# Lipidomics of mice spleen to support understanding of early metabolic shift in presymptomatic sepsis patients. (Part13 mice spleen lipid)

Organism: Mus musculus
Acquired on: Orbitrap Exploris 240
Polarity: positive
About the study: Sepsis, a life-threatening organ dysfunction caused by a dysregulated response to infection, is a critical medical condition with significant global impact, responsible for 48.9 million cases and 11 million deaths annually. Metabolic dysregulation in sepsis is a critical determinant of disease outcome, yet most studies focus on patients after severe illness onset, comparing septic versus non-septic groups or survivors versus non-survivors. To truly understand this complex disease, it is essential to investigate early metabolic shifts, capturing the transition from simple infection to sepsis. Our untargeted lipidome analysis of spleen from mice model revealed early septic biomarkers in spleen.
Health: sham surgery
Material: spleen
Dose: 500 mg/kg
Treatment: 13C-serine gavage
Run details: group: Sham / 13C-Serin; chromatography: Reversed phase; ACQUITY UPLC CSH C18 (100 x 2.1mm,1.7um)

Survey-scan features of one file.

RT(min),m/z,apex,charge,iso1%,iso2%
7.72,667.177,3.4e5,1,65,-
7.74,884.617,2.8e5,1,55,-
7.78,1000.270,2.7e5,1,97,72
7.82,687.220,1.1e6,-,-,-
7.83,688.217,8.4e5,-,-,-
7.83,717.590,8.2e5,1,51,15
7.83,714.251,4.6e5,1,67,63
7.83,978.833,4.5e5,1,61,31
7.83,727.246,3.3e5,-,-,-
7.83,446.121,3.2e5,-,-,-
7.83,991.830,2.8e5,1,94,-
7.84,955.757,1.3e6,1,63,20
7.84,742.283,8.1e5,1,73,-
7.84,950.802,7.0e5,1,68,-
7.84,721.163,4.9e5,1,65,56
7.84,971.732,4.5e5,1,74,30
7.84,933.777,4.4e5,1,67,25
7.84,372.102,4.0e5,-,-,-
7.84,943.228,3.4e5,1,50,-
7.85,894.277,9.3e5,-,-,-
7.85,1006.863,2.9e5,1,74,-
7.85,810.525,2.8e5,1,63,-
7.86,882.261,1.4e6,1,52,-
7.86,908.293,1.4e6,1,84,-
7.86,593.158,9.7e5,1,58,33
7.86,968.258,6.0e5,1,98,-
7.86,784.509,3.8e5,-,-,-
7.87,912.198,1.1e6,1,85,68
7.87,857.185,5.1e5,1,66,59
7.87,873.161,4.7e5,1,76,77
7.87,954.244,3.6e5,-,-,-
7.87,817.192,3.4e5,-,-,-
7.87,818.194,3.1e5,1,82,-
7.88,856.584,8.7e5,1,49,16
7.88,820.585,8.4e5,1,58,-
7.88,895.278,7.5e5,1,74,49
7.88,816.551,7.4e5,1,47,-
7.88,371.241,3.8e5,-,-,-
7.88,824.473,3.2e5,-,-,-
7.88,830.566,2.9e5,-,-,-
7.88,956.244,2.8e5,1,48,-
7.89,880.261,2.1e6,1,83,-
7.89,762.504,1.2e6,1,50,-
7.89,822.541,8.1e5,1,49,25
7.89,941.230,7.7e5,1,73,-
7.89,940.228,7.6e5,-,-,-
7.89,970.257,4.5e5,1,64,32
7.89,868.539,4.0e5,1,42,-
7.89,884.258,3.8e5,-,-,-
7.89,778.473,3.5e5,1,41,-
7.89,813.610,3.3e5,1,44,-
7.89,746.570,2.6e5,-,-,-
7.89,874.556,2.6e5,-,-,-
7.93,640.587,4.2e5,1,48,-
7.95,242.121,2.5e5,-,-,-
7.95,774.545,2.5e5,-,-,-
7.97,528.411,2.7e5,-,-,-
7.97,468.389,2.4e5,-,-,-
7.98,463.131,3.3e5,-,-,-
7.99,760.201,1.3e6,1,70,-
7.99,748.528,4.8e5,-,-,-
8.01,941.285,1.1e6,-,-,-
8.01,1220.200,8.4e5,-,-,-
8.01,860.616,6.0e5,-,-,-
8.02,996.310,8.6e5,-,-,-
8.02,1024.340,7.0e5,-,-,-
8.03,268.978,3.0e6,-,-,-
8.03,951.281,2.8e6,-,-,-
8.03,971.313,1.5e6,-,-,-
8.03,1221.201,1.2e6,1,80,60
8.03,762.200,1.1e6,-,-,-
8.03,357.067,8.9e5,-,-,-
8.03,1167.135,8.4e5,-,-,-
8.04,970.322,3.3e6,-,-,-
8.04,893.230,1.9e6,-,-,-
8.04,231.071,1.5e6,-,-,-
8.04,655.122,1.4e6,-,-,-
8.04,445.120,1.4e6,-,-,-
8.04,975.281,1.3e6,-,-,-
8.04,281.051,1.0e6,-,-,-
8.04,910.251,8.4e5,-,-,-
8.04,231.563,8.1e5,-,-,-
8.04,987.329,7.5e5,-,-,-
8.04,894.223,7.4e5,-,-,-
8.04,793.554,6.6e5,-,-,-
8.06,203.086,3.2e6,-,-,-
8.06,854.249,2.9e6,1,52,-
8.06,653.125,2.7e6,-,-,-
8.06,285.010,2.0e6,-,-,-
8.06,429.089,1.8e6,1,38,-
8.06,360.029,1.5e6,-,-,-
8.06,231.064,1.2e6,-,-,-
8.06,906.315,1.2e6,-,-,-
8.06,223.064,9.2e5,-,-,-
8.06,227.450,8.6e5,-,-,-
8.06,231.820,7.3e5,-,-,-
8.06,231.814,7.3e5,-,-,-
8.06,227.022,7.2e5,-,-,-
8.07,371.101,1.9e6,1,30,-
8.07,878.282,1.9e6,-,-,-
8.07,308.026,1.9e6,-,-,-
8.07,879.283,1.7e6,-,-,-
8.07,361.025,9.3e5,-,-,-
8.07,892.294,8.4e5,1,80,-
8.07,231.314,8.2e5,-,-,-
8.07,415.037,6.6e5,-,-,-
8.08,965.297,3.4e6,-,-,-
8.08,938.286,2.1e6,1,88,75
8.08,225.043,1.7e6,-,-,-
8.08,976.281,1.2e6,1,58,68
8.08,950.283,1.2e6,-,-,-
8.08,231.321,1.1e6,-,-,-
8.08,231.571,1.0e6,-,-,-
8.08,341.018,1.0e6,-,-,-
8.08,909.246,9.9e5,-,-,-
8.08,248.059,7.1e5,-,-,-
8.08,231.442,6.8e5,-,-,-
8.09,833.224,2.1e6,1,84,70
8.09,932.214,1.2e6,-,-,-
8.10,344.976,4.0e5,-,-,-
8.11,654.125,1.3e6,-,-,-
8.11,911.219,9.3e5,-,-,-
8.11,910.216,7.8e5,-,-,-
8.11,227.453,5.0e5,-,-,-
8.12,796.584,1.5e6,-,-,-
8.12,804.488,5.7e5,-,-,-
8.13,860.615,8.0e5,-,-,-
8.14,914.290,5.8e5,-,-,-
8.14,702.234,4.1e5,-,-,-
8.15,788.517,9.4e5,-,-,-
8.15,797.588,7.6e5,-,-,-
8.15,368.425,3.7e5,-,-,-
8.15,839.627,3.5e5,-,-,-
8.15,282.905,3.3e5,-,-,-
8.16,775.595,2.0e6,1,50,12
8.16,898.276,1.5e6,1,51,20
8.16,866.246,7.2e5,-,-,-
8.16,484.384,2.5e5,-,-,-
8.17,878.242,7.7e5,-,-,-
8.17,868.245,6.8e5,1,52,-
8.17,791.569,4.9e5,-,-,-
8.19,692.559,2.1e6,1,38,-
8.19,879.241,7.7e5,-,-,-
8.19,867.246,6.9e5,-,-,-
8.19,837.565,4.3e5,-,-,-
8.20,745.151,1.2e6,1,74,59
8.20,556.441,2.7e5,-,-,-
8.20,826.702,2.5e5,-,-,-
8.20,570.458,2.5e5,-,-,-
8.20,440.358,2.4e5,-,-,-
8.21,809.588,3.1e6,-,-,-
8.21,747.573,2.1e6,-,-,-
8.21,718.529,8.6e5,-,-,-
8.21,628.195,4.2e5,-,-,-
8.21,738.504,3.9e5,-,-,-
8.21,859.229,3.3e5,-,-,-
8.21,304.300,2.8e5,-,-,-
8.23,832.582,3.3e5,-,-,-
8.23,840.588,2.8e5,-,-,-
8.24,717.526,2.8e6,-,-,-
8.24,792.551,1.0e6,1,47,20
8.24,787.595,7.8e5,-,-,-
8.24,1193.168,3.1e5,-,-,-
8.25,1164.137,1.3e6,1,108,-
8.25,806.567,8.8e5,-,-,-
8.25,1206.184,2.6e5,1,80,-
8.26,1220.200,7.0e5,-,-,-
8.26,1194.167,3.8e5,-,-,-
8.27,1222.199,1.0e6,1,59,41
8.27,748.571,7.3e5,-,-,-
8.27,986.219,4.5e5,1,80,-
8.27,1192.168,3.4e5,-,-,-
8.28,818.279,1.2e6,-,-,-
8.28,820.278,8.0e5,-,-,-
8.28,821.617,5.6e5,1,41,-
8.28,797.162,4.8e5,1,70,80
8.28,1160.232,3.6e5,-,-,-
8.28,781.229,3.5e5,1,47,-
8.29,741.195,2.8e6,1,72,50
8.29,1104.171,1.0e6,1,98,97
8.29,788.557,5.4e5,1,54,-
8.29,854.462,3.9e5,-,-,-
8.29,371.240,3.4e5,-,-,-
8.29,782.189,3.2e5,1,75,-
8.30,804.264,2.5e6,1,74,62
8.30,1133.201,2.5e5,1,100,-
8.32,780.229,1.0e6,-,-,-
8.32,819.280,9.3e5,-,-,-
8.32,1161.233,3.8e5,1,106,65
8.32,821.278,3.7e5,1,50,32
8.33,770.510,1.6e6,1,47,14
8.33,786.476,6.3e5,1,46,-
8.33,967.289,5.7e5,-,-,-
8.33,832.295,4.8e5,1,69,55
8.33,781.188,4.3e5,-,-,-
8.33,1108.168,4.1e5,1,60,-
8.33,792.494,3.3e5,1,57,-
8.33,988.215,3.3e5,1,67,-
8.33,984.236,2.8e5,1,88,-
8.33,1042.280,2.5e5,-,-,-
8.34,910.219,1.8e6,1,83,83
8.34,914.204,5.9e5,1,47,-
8.36,966.287,4.7e5,-,-,-
8.36,524.504,3.1e5,1,39,-
8.37,728.266,2.5e5,1,70,44
8.37,506.493,2.4e5,1,36,-
8.38,940.229,4.9e5,1,86,82
8.39,968.258,6.3e5,1,88,93
8.39,860.617,6.2e5,1,54,-
8.45,864.230,3.4e5,1,74,73
8.47,638.270,3.2e6,1,52,38
8.47,792.553,8.7e5,1,50,19
8.47,778.538,5.6e5,1,45,21
8.47,836.197,5.6e5,1,78,71
8.47,966.313,3.0e5,-,-,-
8.49,814.560,1.4e6,1,50,16
8.49,838.560,1.1e6,1,55,22
8.50,702.212,2.5e5,-,-,-
8.52,718.575,2.6e6,1,45,11
8.56,1044.204,3.3e5,1,95,106
8.57,796.528,3.2e5,1,50,-
8.58,596.169,3.3e6,1,56,42
8.59,844.622,2.7e5,1,56,19
8.60,822.601,5.9e5,1,53,19
8.61,779.615,2.9e5,1,50,-
8.64,724.528,4.9e5,1,52,-
8.66,742.575,6.2e5,1,47,-
8.68,982.185,1.8e6,1,92,83
8.69,790.572,7.1e5,1,53,-
8.69,288.922,2.6e5,-,-,-
8.71,1010.216,1.8e6,1,92,87
8.71,996.201,1.0e6,1,97,84
8.71,975.083,5.0e5,1,90,77
8.72,700.235,2.7e6,1,65,46
8.72,750.543,1.5e6,1,49,16
8.72,875.182,7.7e5,1,80,76
8.72,1074.288,5.1e5,1,99,95
8.72,882.261,3.1e5,-,-,-
8.73,910.218,1.1e6,1,82,70
8.73,852.231,8.8e5,1,85,69
8.76,880.261,4.2e5,1,83,-
8.76,938.248,3.2e5,1,74,80
8.76,728.266,2.5e5,1,66,53
8.77,908.293,2.7e5,1,77,-
8.81,711.566,5.7e5,1,44,-
8.82,860.616,2.8e5,1,52,-
8.83,772.585,2.7e6,1,51,12
8.85,760.200,6.7e5,1,63,56
8.86,878.559,2.8e5,1,45,-
8.87,766.538,2.0e6,1,50,27
8.87,932.623,4.9e5,1,59,22
8.88,1148.305,2.8e5,1,108,-
8.91,742.538,8.3e5,1,51,-
8.91,794.508,3.5e5,-,-,-
8.93,1148.216,6.1e5,1,69,38
8.93,914.197,2.8e5,1,46,-
8.95,1160.233,2.3e6,1,112,109
8.95,816.588,1.9e6,1,51,23
8.95,797.616,1.6e6,-,-,-
8.95,1133.202,1.1e6,1,85,60
8.95,1146.216,5.5e5,1,96,-
8.95,800.559,5.1e5,1,47,-
8.96,1110.171,5.2e5,-,-,-
8.97,886.632,2.4e6,1,62,19
8.97,1132.201,9.6e5,-,-,-
8.97,831.466,2.5e5,-,-,-
8.98,747.512,1.2e6,-,-,-
8.98,798.602,6.3e5,-,-,-
8.98,808.480,3.5e5,1,55,-
8.99,371.240,5.5e5,-,-,-
8.99,848.557,4.9e5,-,-,-
9.00,1109.170,1.1e6,-,-,-
9.00,1448.049,9.7e5,1,88,39
9.00,762.476,9.5e5,1,42,17
9.00,830.462,4.5e5,-,-,-
9.01,746.509,2.7e6,-,-,-
9.01,768.494,5.3e5,1,46,-
9.01,748.517,4.3e5,-,-,-
9.02,832.584,1.8e6,1,50,-
9.02,849.561,3.2e5,-,-,-
9.03,724.593,2.5e5,-,-,-
9.04,982.312,1.5e6,1,97,-
9.04,766.573,9.3e5,1,50,-
9.04,985.310,7.8e5,1,51,-
9.05,753.586,7.5e5,1,46,-
9.05,931.201,2.8e5,-,-,-
9.05,1087.249,2.5e5,1,79,65
9.07,954.281,1.5e6,1,94,87
9.07,969.300,8.4e5,1,71,46
9.07,1072.236,5.6e5,1,78,86
9.08,714.250,2.2e6,1,66,49
9.08,733.613,1.8e6,-,-,-
9.08,856.583,1.6e6,1,53,-
9.08,984.311,1.3e6,-,-,-
9.08,909.227,8.1e5,-,-,-
9.08,968.296,7.9e5,-,-,-
9.08,1100.268,6.4e5,1,85,-
9.08,801.162,5.7e5,-,-,-
9.08,802.162,4.8e5,-,-,-
9.08,908.239,4.3e5,-,-,-
9.08,932.201,3.7e5,1,85,54
9.09,1044.204,3.3e6,-,-,-
9.09,1046.203,3.2e6,1,60,41
9.09,1103.264,4.3e5,1,61,-
9.09,1076.290,4.2e5,1,59,-
9.09,947.180,4.2e5,1,72,75
9.09,872.556,4.2e5,1,51,-
9.09,803.163,4.2e5,1,57,-
9.09,703.214,3.5e5,-,-,-
9.09,1050.201,2.8e5,-,-,-
9.10,1458.088,7.6e5,1,93,-
9.10,799.604,4.6e5,-,-,-
9.10,954.153,4.3e5,1,79,-
9.10,536.202,2.7e5,-,-,-
9.11,910.221,1.1e6,1,82,60
9.12,1049.201,6.0e5,-,-,-
9.12,793.625,3.3e5,-,-,-
9.12,1074.289,3.2e5,-,-,-
9.12,750.510,2.9e5,-,-,-
9.13,754.541,2.6e6,1,45,-
9.13,792.553,2.3e6,1,43,14
9.13,1102.264,7.4e5,-,-,-
9.13,1075.292,4.8e5,-,-,-
9.13,387.264,4.1e5,-,-,-
9.13,770.561,4.0e5,-,-,-
9.13,1460.096,4.0e5,-,-,-
9.13,858.594,3.8e5,-,-,-
9.13,792.625,3.6e5,-,-,-
9.14,886.513,6.5e5,-,-,-
9.14,274.274,3.0e5,-,-,-
9.15,890.529,6.5e5,-,-,-
9.15,736.509,4.3e5,-,-,-
9.15,961.528,3.9e5,-,-,-
9.16,818.524,1.4e6,1,54,28
9.16,203.086,1.1e6,-,-,-
9.16,1479.623,8.8e5,1,43,-
9.16,1112.338,8.0e5,2,148,-
9.16,768.552,8.0e5,1,64,-
9.16,1120.322,6.7e5,2,116,-
9.16,825.545,6.6e5,-,-,-
9.16,854.517,5.2e5,-,-,-
9.16,1128.314,4.7e5,1,75,-
9.17,860.615,1.9e6,1,49,-
9.17,754.046,1.7e6,-,-,-
9.17,1484.104,1.5e6,1,87,37
9.17,386.762,8.7e5,-,-,-
9.17,1490.115,7.1e5,1,75,-
9.17,1146.329,6.7e5,2,166,-
9.17,893.540,6.4e5,1,48,-
9.17,761.533,6.0e5,2,51,-
9.17,841.528,5.3e5,1,44,-
9.17,1123.334,4.8e5,2,84,-
9.17,814.513,4.7e5,-,-,-
9.17,1154.319,4.4e5,2,99,-
9.17,1163.304,3.7e5,-,-,-
9.17,796.028,3.2e5,-,-,-
9.17,227.451,2.8e5,-,-,-
9.17,468.389,2.8e5,-,-,-
9.19,787.538,8.4e5,2,61,-
9.19,807.661,7.5e5,1,57,-
9.19,1480.120,6.3e5,-,-,-
9.19,918.524,5.3e5,-,-,-
9.20,820.621,3.4e6,1,64,17
9.20,745.558,1.6e6,2,110,-
9.20,757.052,1.4e6,1,19,-
9.20,774.526,1.3e6,1,38,-
9.20,824.542,1.2e6,-,-,-
9.20,927.268,1.0e6,-,-,-
9.20,203.081,4.8e5,-,-,-
9.20,702.212,4.8e5,-,-,-
9.20,834.498,4.4e5,-,-,-
9.20,887.511,3.2e5,-,-,-
9.21,837.618,2.9e6,1,33,11
9.21,891.538,3.1e5,-,-,-
9.22,762.544,4.8e5,-,-,-
9.22,892.536,3.8e5,-,-,-
9.22,919.527,3.4e5,-,-,-
9.23,532.473,4.0e5,-,-,-
9.24,490.425,1.5e6,1,40,-
9.24,792.590,7.2e5,1,46,-
9.24,518.458,7.1e5,-,-,-
9.24,473.399,7.0e5,-,-,-
9.24,862.554,3.3e5,-,-,-
9.25,546.488,8.2e5,1,35,-
9.25,950.248,4.2e5,-,-,-
9.25,780.555,4.0e5,-,-,-
9.26,594.243,1.8e6,1,51,35
9.27,858.600,2.9e5,1,65,-
9.27,597.242,2.9e5,1,46,-
9.28,895.187,8.8e5,-,-,-
9.28,951.252,3.4e5,1,84,44
9.28,922.216,3.1e5,-,-,-
9.31,563.467,2.8e5,1,35,-
9.31,952.304,2.5e5,1,78,-
9.32,1216.752,6.5e5,1,57,-
9.32,1222.849,5.5e5,1,81,47
9.33,1194.818,1.2e6,1,86,40
9.33,821.206,4.1e5,1,73,40
9.33,1199.772,3.6e5,-,-,-
9.33,1236.857,3.1e5,1,56,-
